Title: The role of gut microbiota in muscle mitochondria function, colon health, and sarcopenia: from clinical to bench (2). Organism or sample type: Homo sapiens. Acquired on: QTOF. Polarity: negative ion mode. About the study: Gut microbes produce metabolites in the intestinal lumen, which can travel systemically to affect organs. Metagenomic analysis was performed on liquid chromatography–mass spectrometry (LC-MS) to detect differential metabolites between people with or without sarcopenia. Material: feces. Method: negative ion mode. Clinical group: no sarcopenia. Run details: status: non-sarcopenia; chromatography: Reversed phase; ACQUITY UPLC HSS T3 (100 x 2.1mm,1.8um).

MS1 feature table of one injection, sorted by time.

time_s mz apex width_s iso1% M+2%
796 149.917 2.6e2 3 - -
796 181.938 2.4e2 5 - -
797 273.828 2.6e2 3 - -
799 257.819 3.2e2 13 - -
801 305.880 2.8e2 4 - -
801 157.863 2.8e2 7 - -
802 119.947 3.0e2 5 - -
802 268.953 2.7e2 4 - -
803 217.860 2.8e2 10 - -
803 172.881 2.6e2 4 - -
805 149.918 3.2e2 7 - -
806 146.938 3.6e2 4 - -
806 195.906 3.4e2 19 - -
809 200.945 2.9e2 4 - -
809 955.969 2.4e2 4 - -
810 194.956 2.5e2 5 - -
810 275.824 2.8e2 2 - -
810 173.961 2.6e2 3 - -
811 267.936 3.6e2 8 - -
811 185.879 3.0e2 4 - -
812 257.819 3.7e2 8 - -
812 203.858 2.9e2 5 - -
813 1036.991 3.2e2 3 - -
815 87.926 3.2e2 4 - -
815 194.956 3.0e2 4 - -
816 273.826 2.8e2 4 - -
817 59.015 3.8e2 19 - -
817 183.878 3.4e2 5 - -
818 221.824 5.7e2 4 - -
818 209.949 3.8e2 22 - -
820 330.748 3.0e2 7 - -
821 207.967 4.6e2 35 - -
822 204.863 3.9e2 7 - -
822 195.905 3.9e2 18 - -
822 217.860 3.2e2 9 - -
823 223.821 3.2e2 4 - -
823 267.935 4.8e2 8 - -
823 183.877 3.3e2 13 - -
825 197.764 4.5e2 4 - -
825 143.991 2.7e2 7 - -
825 277.217 2.9e2 6 - -
826 147.946 2.8e2 9 - -
827 393.893 3.4e2 15 - -
828 955.968 2.8e2 7 - -
829 1036.990 2.7e2 3 - -
829 514.891 2.6e2 3 - -
831 983.991 2.8e2 4 - -
832 59.015 3.3e2 6 - -
834 207.968 3.9e2 7 - -
834 217.861 3.4e2 9 - -
834 115.040 2.7e2 4 - -
836 146.939 4.1e2 27 - -
